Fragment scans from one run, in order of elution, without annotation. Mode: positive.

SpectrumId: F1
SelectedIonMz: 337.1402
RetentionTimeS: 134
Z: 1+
mass_to_charge: [83.0495,85.0288,99.0442,101.0597,109.0650,111.0443,137.0604,205.0988,241.0978,246.0996,259.1076,273.1225,274.1078,275.1392,277.1190,277.1544,287.1032,291.1346,293.1493,301.1176,302.1034,305.1134,305.1459,319.0911,319.1291,319.1668,320.1172,337.1405]
ab: [2,2,2,2,1,2,1,3,2,2,2,3,2,6,3,2,3,6,2,9,2,4,1,4,31,4,5,100]

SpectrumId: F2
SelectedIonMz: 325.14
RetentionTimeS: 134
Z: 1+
mass_to_charge: [81.0339,83.0495,110.0604,123.0802,124.0758,145.0325,163.0426,218.1183,220.0988,231.1131,247.1097,257.0929,261.1234,262.1063,263.1413,265.1184,275.1037,279.1342,280.1192,281.1524,289.1190,290.1035,293.1139,307.0911,307.1285,307.1682,308.1143,325.1408]
ab: [13,2,2,3,3,2,7,3,2,3,4,2,6,4,3,3,8,7,4,3,10,5,5,6,42,3,9,100]

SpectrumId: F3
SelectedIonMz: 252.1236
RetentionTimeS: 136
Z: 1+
mass_to_charge: [188.1073,206.1177,216.1024,234.0751,234.1129,234.1511,252.1236]
ab: [3,3,5,3,100,2,31]

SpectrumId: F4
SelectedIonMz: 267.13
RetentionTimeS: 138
mass_to_charge: [95.0493,105.0701,107.0856,124.0760,136.0764,138.0916,147.0809,161.0965,175.1241,177.1392,189.1035,199.1161,203.0719,203.1186,204.1024,205.1349,207.1151,208.0979,221.1299,222.1135,223.1448,231.1156,232.0968,235.1080,249.0884,249.1242,249.1637,250.1061]
ab: [3,4,4,4,3,12,3,4,3,9,15,3,3,9,5,5,4,7,13,5,4,10,4,8,7,100,4,10]

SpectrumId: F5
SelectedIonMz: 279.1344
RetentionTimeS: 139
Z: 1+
mass_to_charge: [83.0493,87.0444,95.0492,97.0649,111.0444,124.0758,127.0393,128.0709,149.0238,158.0816,159.0836,170.0815,202.1075,215.1073,216.1027,217.1345,218.1180,219.1139,233.1321,234.1135,235.1443,244.0970,247.1094,261.0890,261.1242,261.1593,262.1077,279.1353]
ab: [1,1,1,1,2,1,1,1,4,1,1,3,2,1,2,1,1,2,3,2,2,1,2,2,13,1,4,100]

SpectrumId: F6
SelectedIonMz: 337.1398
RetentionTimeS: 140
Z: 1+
mass_to_charge: [83.0494,85.0286,110.0601,205.0982,228.0887,230.1178,241.0975,242.1046,246.0985,247.1088,255.1124,259.1082,273.1227,274.1089,275.1399,277.1183,283.1078,287.1018,291.0959,291.1334,293.1501,301.1181,305.1126,319.0911,319.1292,319.1656,320.1158,337.1401]
ab: [1,1,1,2,1,1,2,1,4,2,1,2,4,1,4,2,2,1,1,4,2,12,2,3,27,3,3,100]

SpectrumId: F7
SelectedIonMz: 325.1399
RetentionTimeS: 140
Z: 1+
mass_to_charge: [81.0337,124.0762,131.0862,159.0813,176.1080,201.0905,218.1187,220.0970,231.1139,234.1127,247.1117,261.1226,262.1077,263.1398,265.1180,275.1029,279.0973,279.1340,280.1185,281.1507,289.1180,290.1033,293.1140,307.0914,307.1294,307.1649,308.1122,325.1405]
ab: [3,4,3,3,4,3,4,4,3,3,5,7,7,6,4,7,5,10,3,3,9,7,6,8,45,6,12,100]

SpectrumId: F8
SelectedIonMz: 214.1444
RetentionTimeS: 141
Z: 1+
mass_to_charge: [88.0394,91.0542,93.0699,95.0493,95.0858,105.0702,119.0491,119.0858,120.0527,122.0601,124.0759,133.1014,136.1124,140.0707,141.0006,142.0862,150.1279,154.0500,154.0868,154.1229,158.0277,168.1013,178.1228,196.0623,196.0796,196.0971,196.1335,214.1439]
ab: [2,3,3,3,3,3,2,10,3,2,2,7,19,3,6,5,2,2,4,9,4,2,8,6,2,3,31,100]

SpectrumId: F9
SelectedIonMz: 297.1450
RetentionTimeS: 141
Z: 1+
mass_to_charge: [110.0601,121.0651,124.0761,138.0553,151.0871,179.1192,188.1082,208.0979,216.1026,223.1097,233.1284,234.1141,235.1093,235.1444,236.0923,237.1242,247.1084,251.1041,251.1400,252.1236,261.1243,262.1077,265.1192,279.0984,279.1344,280.0839,280.1198,297.1454]
ab: [2,2,5,2,4,4,5,2,6,4,4,4,5,9,2,3,2,3,5,2,17,6,2,9,24,2,8,100]

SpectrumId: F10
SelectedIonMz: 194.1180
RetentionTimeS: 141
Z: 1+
mass_to_charge: [80.0498,85.0284,91.0542,106.0650,107.0494,120.0807,124.0406,124.0501,134.0968,135.0443,136.0759,137.0836,148.0755,148.1123,149.0717,150.0917,152.0709,162.0919,166.0864,176.0350,176.0723,176.1074,176.1431,194.1179]
ab: [3,1,1,1,1,1,2,2,2,10,4,3,1,9,1,1,1,4,5,1,4,38,7,100]

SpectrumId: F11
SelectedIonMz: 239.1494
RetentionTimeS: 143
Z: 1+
mass_to_charge: [89.0600,107.0705,133.0862,151.0969,177.1128,195.1243,207.1133,239.1458]
ab: [100,2,45,3,5,2,3,11]

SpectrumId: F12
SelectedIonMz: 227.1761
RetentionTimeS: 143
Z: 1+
mass_to_charge: [79.0545,96.0809,97.0649,113.1075,114.0916,115.0755,195.1136,209.1653,210.1491,227.1759]
ab: [2,20,1,3,13,1,1,22,1,100]

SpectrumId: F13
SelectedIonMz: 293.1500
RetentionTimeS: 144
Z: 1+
mass_to_charge: [75.0443,83.0494,85.0288,87.0440,95.0491,99.0441,101.0598,108.0810,111.0444,113.0598,124.0756,125.0597,127.0388,135.0918,136.0760,150.0919,154.0867,169.0499,184.0975,247.1118,247.1453,257.1388,261.1223,263.1393,275.1033,275.1392,276.1226,293.1500]
ab: [1,1,1,1,1,1,1,3,1,1,1,1,1,2,3,1,3,1,1,1,3,1,1,3,2,6,1,100]

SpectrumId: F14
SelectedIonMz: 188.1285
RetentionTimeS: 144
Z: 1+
mass_to_charge: [79.0546,81.0702,83.0131,83.0495,84.0447,93.0700,96.0446,98.0968,100.0396,107.0858,109.1015,110.0603,111.0443,114.0555,123.0807,124.1124,125.0964,128.0427,128.0709,135.0807,142.0866,146.0813,152.1074,153.0914,170.0818,170.1179,171.1021,188.1287]
ab: [6,7,5,4,4,3,9,4,13,100,16,21,20,4,3,17,25,3,13,18,4,3,35,30,3,21,4,73]

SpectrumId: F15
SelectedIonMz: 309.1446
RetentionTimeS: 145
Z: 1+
mass_to_charge: [81.0703,105.0700,110.0603,119.0858,123.1172,124.0760,133.1016,147.0923,175.1482,209.1354,219.1135,223.1090,245.1312,246.1131,247.1456,249.1241,263.1058,263.1398,264.1244,265.1562,273.1231,274.1076,277.1188,291.0994,291.1345,291.1708,292.1190,309.1456]
ab: [3,2,2,2,3,2,2,2,3,2,2,2,4,4,3,2,3,5,2,2,7,2,3,9,33,2,6,100]

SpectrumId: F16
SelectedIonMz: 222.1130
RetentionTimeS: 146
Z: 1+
mass_to_charge: [83.0494,91.0544,111.0441,130.0865,143.0706,147.0682,148.0763,160.0764,161.0839,162.0913,163.0759,164.1440,176.1074,178.1229,204.0649,204.1025,204.1399,222.1134]
ab: [2,7,2,1,2,8,3,2,6,2,2,2,43,2,2,66,2,100]

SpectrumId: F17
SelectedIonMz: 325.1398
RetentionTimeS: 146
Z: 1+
mass_to_charge: [124.0761,145.1014,173.0969,201.0920,219.1510,220.0979,221.1295,235.1452,237.0886,244.0979,247.1082,261.1231,262.1081,263.1401,265.1188,275.1039,279.1346,280.1156,281.1493,289.1186,290.1029,293.1144,293.1579,307.0906,307.1291,307.1653,308.1117,325.1404]
ab: [4,4,3,4,5,4,4,3,4,3,4,8,7,5,5,6,16,5,7,13,6,7,4,4,38,4,12,100]

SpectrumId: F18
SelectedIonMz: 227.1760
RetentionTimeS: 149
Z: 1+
mass_to_charge: [79.0546,96.0810,97.0651,113.1076,114.0916,115.0755,209.1654,227.1760]
ab: [2,19,1,4,13,1,23,100]

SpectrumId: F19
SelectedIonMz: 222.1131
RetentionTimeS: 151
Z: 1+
mass_to_charge: [147.0681,148.0761,160.0760,161.0839,176.1074,178.1230,189.0789,204.1024,204.1401,222.1132]
ab: [14,4,2,7,66,2,2,89,3,100]

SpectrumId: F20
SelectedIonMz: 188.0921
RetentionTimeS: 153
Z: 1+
mass_to_charge: [96.0446,100.0395,100.0759,102.0916,114.0553,118.0654,128.0709,142.0503,142.0866,144.0810,146.0609,146.0815,170.0816,188.0919]
ab: [15,22,10,11,11,4,9,26,100,3,14,47,24,11]

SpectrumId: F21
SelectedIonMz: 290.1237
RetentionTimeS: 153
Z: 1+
mass_to_charge: [84.0447,96.0446,98.0603,107.0860,109.0287,126.0552,138.0553,144.0659,168.0659,186.0765]
ab: [4,6,6,2,3,17,100,19,18,12]

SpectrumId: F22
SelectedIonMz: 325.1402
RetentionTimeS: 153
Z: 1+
mass_to_charge: [122.0716,123.0797,124.0429,124.0760,134.0273,140.0709,195.0803,218.1184,221.1290,234.1134,235.1441,247.1083,261.1216,262.1075,263.1400,265.1201,275.1031,279.1346,280.1193,289.1189,290.1013,293.1141,293.1611,307.0918,307.1298,307.1656,308.1104,325.1405]
ab: [7,4,6,5,5,9,16,5,6,4,4,5,6,6,4,5,6,16,3,15,4,9,15,5,47,7,11,100]

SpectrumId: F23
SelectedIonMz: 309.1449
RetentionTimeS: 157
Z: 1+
mass_to_charge: [102.0552,105.0702,110.0602,124.0760,136.0762,176.1076,204.1030,218.1180,223.1086,229.1337,245.1318,246.1127,247.1448,248.1291,249.1249,259.1083,263.1034,263.1398,264.1229,265.1559,273.1237,274.1080,277.1192,291.0980,291.1346,291.1707,292.1199,309.1454]
ab: [2,2,2,3,2,2,2,3,3,2,3,4,6,2,5,2,3,5,2,4,8,2,4,6,30,2,6,100]

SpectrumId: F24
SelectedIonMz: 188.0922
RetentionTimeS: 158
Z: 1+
mass_to_charge: [96.0446,100.0395,100.0759,102.0916,114.0553,118.0654,125.0963,128.0709,142.0502,142.0867,144.0812,146.0607,146.0815,153.0914,170.0611,170.0816,188.0913]
ab: [16,21,10,10,11,6,3,11,24,100,5,25,46,2,3,22,11]

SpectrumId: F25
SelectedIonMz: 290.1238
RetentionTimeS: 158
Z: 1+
mass_to_charge: [84.0447,96.0446,97.0286,98.0602,107.0858,109.0287,126.0552,138.0553,144.0658,153.0912,168.0659,170.1178,186.0765]
ab: [4,6,2,6,6,3,17,100,20,2,19,5,12]

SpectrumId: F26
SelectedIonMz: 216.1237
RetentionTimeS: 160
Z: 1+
mass_to_charge: [79.0546,81.0703,83.0495,86.0604,87.0807,97.0651,98.0604,99.0442,100.0759,110.0602,111.0807,112.0759,124.0761,125.0601,128.0708,129.0912,139.0757,142.0867,152.0702,156.0661,156.1026,157.0864,170.0812,181.0865,184.0970,198.1126,199.0970,216.1222]
ab: [4,3,7,8,26,23,5,2,11,3,17,4,9,46,6,6,30,20,3,3,7,100,5,4,4,6,3,12]

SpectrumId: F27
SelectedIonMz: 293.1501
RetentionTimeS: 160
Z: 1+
mass_to_charge: [85.0288,97.0652,99.0442,109.0652,123.0806,124.0761,125.0601,139.0760,157.0864,169.0866,181.0859,205.0981,216.1236,231.1505,233.0931,233.1305,247.1106,247.1451,248.1293,249.1244,249.1597,257.1289,258.1103,261.1243,275.1042,275.1398,276.1242,293.1514]
ab: [1,1,2,1,1,1,4,2,17,1,2,1,8,1,1,1,3,10,1,1,2,2,1,3,4,18,1,100]

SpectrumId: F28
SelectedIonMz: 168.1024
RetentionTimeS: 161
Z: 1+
mass_to_charge: [81.0700,84.9600,85.9633,94.0652,95.0856,98.0601,102.9704,105.0701,108.0814,109.0650,110.0602,122.0603,122.0967,123.0808,124.0761,126.0553,126.0745,126.0915,136.0509,140.0709,140.1066,150.0553,150.0917,151.0500,151.0757,151.1362,168.1023]
ab: [1,3,1,1,1,1,1,1,1,2,1,2,3,3,1,4,1,3,1,1,1,3,20,1,2,1,100]

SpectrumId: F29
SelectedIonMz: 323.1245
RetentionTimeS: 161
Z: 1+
mass_to_charge: [122.0603,124.0762,152.0711,154.0505,166.0863,187.0875,216.1023,245.0929,255.0769,258.0644,259.1076,260.0924,261.1237,263.1035,273.0879,273.1233,277.1185,277.1548,279.1349,287.1032,287.1363,291.0981,291.1342,305.1138,305.1502,306.0982,306.1342,323.1244]
ab: [2,3,2,3,6,9,3,3,12,3,4,2,4,11,20,2,7,3,3,26,3,33,7,38,18,3,4,100]

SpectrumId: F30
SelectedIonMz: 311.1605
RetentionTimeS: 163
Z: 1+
mass_to_charge: [86.0968,98.0603,110.0599,124.0762,138.0553,177.1045,179.1184,192.1032,204.1019,207.1138,215.1190,237.1264,247.1461,248.1292,249.1603,250.1083,265.1212,265.1539,266.1031,267.1344,275.1042,275.1393,279.1343,293.1136,293.1502,294.0978,294.1356,311.1611]
ab: [8,3,2,3,5,3,17,3,3,2,2,2,3,3,11,3,5,4,2,2,2,12,3,12,20,4,5,100]

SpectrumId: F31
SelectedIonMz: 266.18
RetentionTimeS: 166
mass_to_charge: [97.0285,115.0757,146.0603,174.0925,174.1283,176.1073,178.0871,180.1386,188.1074,202.0864,202.1222,204.1025,206.1182,206.1548,220.0976,220.1334,221.1291,230.0815,230.1012,230.1194,234.0766,234.1127,238.1077,248.0891,248.1298,248.1651,249.1251,252.0870]
ab: [7,4,4,4,4,5,11,4,5,6,9,6,5,4,10,10,7,3,16,4,7,7,4,14,100,9,9,9]

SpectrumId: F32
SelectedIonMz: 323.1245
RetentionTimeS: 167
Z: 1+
mass_to_charge: [101.0600,127.0395,173.0961,187.0885,206.1197,213.0665,219.0777,231.0797,244.0974,245.0959,249.1239,255.0770,259.0746,259.1105,260.0906,261.1236,263.1048,273.0876,277.1183,277.1553,287.1030,287.1347,291.0983,291.1333,305.1133,305.1497,306.0984,323.1239]
ab: [2,2,2,2,2,2,1,2,3,2,1,8,2,2,2,3,2,12,5,2,27,2,28,4,31,8,2,100]

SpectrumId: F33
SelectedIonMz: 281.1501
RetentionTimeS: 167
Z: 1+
mass_to_charge: [109.0650,119.0859,124.0759,147.0920,162.0918,165.1027,175.1122,176.1079,192.1026,203.0712,203.1202,217.1345,218.1191,221.1302,222.1126,228.1322,231.1138,235.1086,235.1455,236.1286,237.1238,245.1283,246.1134,249.1247,263.1046,263.1396,264.1224,281.1502]
ab: [1,1,1,24,1,7,1,1,1,1,2,1,1,1,1,1,2,1,2,1,1,2,1,2,3,17,2,100]

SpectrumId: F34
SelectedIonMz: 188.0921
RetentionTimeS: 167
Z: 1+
mass_to_charge: [82.0290,86.0603,96.0446,98.0603,114.0552,128.0708,129.0548,142.0501,142.0865,146.0815,156.0658,170.0816,188.0923]
ab: [5,19,18,3,42,100,3,4,7,86,41,3,10]

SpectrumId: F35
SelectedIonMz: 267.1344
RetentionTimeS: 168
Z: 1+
mass_to_charge: [81.0340,99.0443,160.1125,203.1187,204.1019,221.1297,222.1127,231.1136,235.1089,249.1241,249.1627,250.1078,267.1345]
ab: [1,2,1,8,1,7,1,29,2,60,2,4,100]

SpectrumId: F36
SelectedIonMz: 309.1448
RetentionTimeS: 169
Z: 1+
mass_to_charge: [123.0800,124.0762,133.1018,136.0762,148.0759,151.0867,157.1017,168.0660,190.0869,204.1028,220.0980,245.1282,246.1124,247.1450,249.1237,259.1086,263.1015,263.1396,264.1236,265.1555,273.1246,274.1082,277.1190,291.0982,291.1343,291.1710,292.1194,309.1454]
ab: [2,3,2,2,3,3,3,2,3,2,3,3,5,5,2,4,3,6,3,5,10,3,6,6,31,4,9,100]

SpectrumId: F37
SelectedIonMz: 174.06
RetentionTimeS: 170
mass_to_charge: [114.0553,128.0498,146.0604]
ab: [3,5,100]

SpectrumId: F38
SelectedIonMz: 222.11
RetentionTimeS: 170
mass_to_charge: [81.0332,91.0538,101.0598,108.0805,121.0646,122.0965,138.0551,147.0684,148.0754,150.0920,160.0758,161.0840,162.0912,163.0758,173.0810,176.0713,176.1074,178.1228,189.0784,190.0866,194.1176,204.1024,204.1389,204.1751,205.0911,222.1133]
ab: [1,1,2,1,1,2,2,2,3,2,1,11,4,5,1,2,19,2,2,30,2,50,3,1,2,100]

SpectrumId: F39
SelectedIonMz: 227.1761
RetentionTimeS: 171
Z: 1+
mass_to_charge: [83.0858,100.1122,209.1652,227.1758]
ab: [4,100,30,43]

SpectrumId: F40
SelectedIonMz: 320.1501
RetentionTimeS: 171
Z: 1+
mass_to_charge: [96.0808,172.0607,202.1232,202.1594,221.0816,230.1176,230.1545,239.0923,240.1386,246.1495,248.1296,256.1335,257.1011,258.1494,267.0890,267.1206,276.1597,285.0962,302.1056,302.1409,302.1782,303.1363,320.1499]
ab: [2,1,6,4,1,2,59,2,4,9,2,3,2,23,2,2,10,2,2,3,1,1,100]

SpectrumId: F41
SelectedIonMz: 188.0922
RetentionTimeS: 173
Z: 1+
mass_to_charge: [82.0291,86.0603,96.0446,98.0602,114.0552,128.0708,129.0548,142.0502,146.0815,156.0658,188.0922]
ab: [5,18,17,3,42,100,3,3,85,44,10]

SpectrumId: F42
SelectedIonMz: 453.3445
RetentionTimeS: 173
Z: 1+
mass_to_charge: [100.1123,209.1654,227.1760]
ab: [40,24,100]

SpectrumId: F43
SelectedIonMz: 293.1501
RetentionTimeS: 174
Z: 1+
mass_to_charge: [85.0284,110.0602,118.0653,122.0610,122.0709,123.0798,124.0761,137.0600,139.0867,162.1282,188.1076,202.1233,203.1551,206.1181,229.1338,230.1180,231.1494,247.1065,247.1449,248.1293,249.1606,257.1277,261.0879,261.1255,275.1032,275.1403,276.1241,293.1509]
ab: [1,1,1,2,2,2,1,2,1,1,1,1,1,26,1,1,4,1,8,2,3,1,1,3,3,15,2,100]

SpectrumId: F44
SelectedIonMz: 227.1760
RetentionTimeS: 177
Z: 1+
mass_to_charge: [83.0859,100.1123,209.1655,227.1760]
ab: [4,100,34,50]

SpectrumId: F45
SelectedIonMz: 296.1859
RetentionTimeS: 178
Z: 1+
mass_to_charge: [83.0495,95.0494,97.0651,109.0654,123.0809,139.0757,141.0916,155.0708,165.0914,183.1021,206.1191,225.1128,232.0969,236.0917,236.1653,243.1237,246.0758,250.1072,250.1441,250.1802,260.0928,260.1295,264.0864,278.1030,278.1407,278.1764,279.1355,296.1860]
ab: [2,18,3,1,1,11,1,2,8,12,1,1,3,1,2,1,1,2,2,1,2,1,1,5,4,4,3,100]

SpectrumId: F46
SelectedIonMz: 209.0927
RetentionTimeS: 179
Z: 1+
mass_to_charge: [93.0697,94.0290,95.0130,98.0602,105.0701,107.0860,113.0592,113.0713,119.0855,121.0650,121.1014,123.0805,135.0807,141.0660,145.1013,148.0759,149.0597,149.0964,150.0916,163.0870,163.1107,164.1072,191.0820,191.1254,191.1551,192.1022,192.1384,209.0931]
ab: [2,4,31,6,3,4,2,3,2,3,3,2,3,5,2,3,2,5,2,100,3,5,66,8,3,5,3,70]

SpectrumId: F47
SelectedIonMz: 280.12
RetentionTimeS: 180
mass_to_charge: [77.0060,87.0443,94.0326,110.0967,113.0600,141.0914,147.0918,160.0762,165.1029,174.0916,188.0708,189.0788,202.0866,209.1177,216.1028,220.0972,220.1336,227.1281,230.0814,234.1121,244.0968,248.0922,262.0356,262.1055,262.1463,262.1808,263.1399,280.1181]
ab: [3,2,3,3,2,5,3,4,3,5,5,8,8,3,3,4,2,3,4,5,3,100,2,16,3,6,2,69]

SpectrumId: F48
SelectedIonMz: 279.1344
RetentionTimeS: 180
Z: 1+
mass_to_charge: [95.0495,107.0857,124.0762,145.1015,149.0242,171.1020,174.0793,175.0871,187.0878,188.0936,190.1237,201.1029,215.1184,216.1021,217.1347,219.1161,229.0981,233.1307,234.1132,235.1450,243.1138,247.1081,247.1444,261.0880,261.1242,261.1599,262.1074,279.1352]
ab: [2,1,1,1,3,2,3,2,2,2,1,2,1,1,2,2,7,4,1,3,4,6,2,2,38,4,2,100]

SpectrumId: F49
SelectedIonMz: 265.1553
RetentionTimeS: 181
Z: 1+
mass_to_charge: [93.0701,120.0811,138.1026,159.0810,174.0918,177.1033,202.0867,203.1198,203.1551,206.0819,206.1184,219.1146,219.1502,220.0968,221.1295,229.1348,233.0938,233.1290,247.1113,247.1447,248.1290,265.1560]
ab: [1,22,2,1,3,1,1,2,1,1,1,2,12,1,1,3,1,2,10,49,1,100]

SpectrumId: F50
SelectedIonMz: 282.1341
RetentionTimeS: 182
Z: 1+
mass_to_charge: [136.0759,150.0914,162.0912,176.1072,178.0864,179.0943,190.0869,190.1230,204.1023,208.1334,218.0822,218.1180,222.1129,222.1486,232.0972,236.0924,236.1286,236.1652,246.0774,246.1126,250.0732,250.1068,264.0867,264.1229,264.1613,264.1977,265.1182,282.1338]
ab: [3,2,4,10,3,3,6,2,20,2,3,9,2,5,12,2,12,3,3,6,3,7,10,93,3,2,5,100]

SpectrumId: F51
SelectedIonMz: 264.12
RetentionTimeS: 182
mass_to_charge: [177.1027,190.0864,190.1232,192.1157,200.1075,204.1020,204.1373,218.1180,220.1335,228.1027,231.0885,232.0972,232.1336,236.1284,246.1128,246.1489,247.1079,264.1234]
ab: [5,2,2,2,2,3,2,12,2,3,2,4,2,2,84,4,2,100]

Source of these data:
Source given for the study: environmental samples
Instrument: Q Exactive
Setting: coral reef, Moorea
Material: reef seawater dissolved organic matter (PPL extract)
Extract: solid-phase extraction (PPL)
Study: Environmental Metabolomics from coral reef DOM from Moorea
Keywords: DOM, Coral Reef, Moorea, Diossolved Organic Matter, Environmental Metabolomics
